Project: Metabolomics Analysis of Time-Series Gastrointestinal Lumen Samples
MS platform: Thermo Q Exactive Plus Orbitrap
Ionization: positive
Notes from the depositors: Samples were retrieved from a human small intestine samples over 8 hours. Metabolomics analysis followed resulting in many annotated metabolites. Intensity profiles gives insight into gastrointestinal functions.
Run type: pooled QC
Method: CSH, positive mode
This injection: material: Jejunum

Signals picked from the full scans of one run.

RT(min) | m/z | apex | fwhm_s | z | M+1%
12.69 | 1110.7938 | 6.7e5 | 2 | - | -
12.69 | 940.8253 | 5.4e5 | 1 | - | -
12.69 | 173.0792 | 4.6e5 | 8 | - | -
12.69 | 880.8302 | 3.1e5 | 2 | - | -
12.69 | 799.8349 | 2.9e5 | 2 | - | -
12.69 | 723.8604 | 2.8e5 | 2 | - | -
12.69 | 1016.8045 | 2.7e5 | 2 | - | -
12.69 | 791.8479 | 2.3e5 | 2 | - | -
12.69 | 765.8412 | 2.1e5 | 2 | - | -
12.69 | 825.8425 | 2.1e5 | 2 | - | -
12.69 | 194.1294 | 2.0e5 | 3 | - | -
12.69 | 1084.7916 | 1.7e5 | 2 | - | -
12.70 | 158.9647 | 1.1e6 | 4 | - | -
12.70 | 294.9402 | 9.1e5 | 5 | - | -
12.70 | 1042.8064 | 8.8e5 | 1 | - | -
12.70 | 668.8726 | 7.8e5 | 2 | - | -
12.70 | 1178.7829 | 4.4e5 | 2 | - | -
12.70 | 600.8847 | 4.3e5 | 2 | - | -
12.70 | 948.8177 | 3.0e5 | 2 | - | -
12.70 | 237.0765 | 2.8e5 | 6 | - | -
12.70 | 697.8530 | 2.0e5 | 1 | - | -
12.70 | 655.8734 | 1.7e5 | 1 | - | -
12.70 | 812.8401 | 1.7e5 | 2 | - | -
12.71 | 300.1459 | 1.1e6 | 3 | 1 | 12
12.71 | 242.1217 | 8.3e5 | 3 | - | -
12.71 | 187.0583 | 6.2e5 | 3 | - | -
12.71 | 258.0987 | 4.5e5 | 4 | - | -
12.71 | 200.0746 | 3.9e5 | 105 | - | -
12.71 | 896.8846 | 2.8e5 | 2 | - | -
12.71 | 828.8966 | 2.2e5 | 1 | - | -
12.71 | 218.1523 | 1.8e5 | 10 | - | -
12.71 | 488.9578 | 7.6e5 | 2 | - | -
12.71 | 198.9574 | 6.0e5 | 2 | - | -
12.71 | 420.9700 | 5.9e5 | 3 | - | -
12.71 | 284.9945 | 5.8e5 | 2 | - | -
12.71 | 556.9457 | 5.4e5 | 2 | - | -
12.71 | 624.9332 | 3.2e5 | 2 | - | -
12.71 | 760.9093 | 3.0e5 | 2 | - | -
12.71 | 692.9205 | 2.8e5 | 2 | - | -
12.71 | 604.8684 | 2.7e5 | 2 | - | -
